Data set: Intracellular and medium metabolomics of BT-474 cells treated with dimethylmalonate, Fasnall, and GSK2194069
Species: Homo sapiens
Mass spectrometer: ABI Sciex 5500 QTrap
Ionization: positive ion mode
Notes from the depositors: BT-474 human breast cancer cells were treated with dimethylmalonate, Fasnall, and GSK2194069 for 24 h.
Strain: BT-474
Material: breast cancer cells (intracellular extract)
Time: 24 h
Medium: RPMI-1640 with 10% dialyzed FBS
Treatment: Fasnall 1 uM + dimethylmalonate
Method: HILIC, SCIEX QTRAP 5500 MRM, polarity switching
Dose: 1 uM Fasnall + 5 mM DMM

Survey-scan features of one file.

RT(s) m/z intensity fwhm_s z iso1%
266 86.096 6.3e6 17 - -
266 69.070 5.2e6 14 - -
275 456.800 3.1e2 6 - -
285 122.027 1.2e4 13 - -
369 122.027 4.3e4 20 - -
379 90.055 5.5e6 19 - -
406 122.027 1.3e5 20 - -
414 76.039 2.2e6 13 - -
502 60.080 8.7e2 12 - -
601 60.080 1.8e6 32 - -
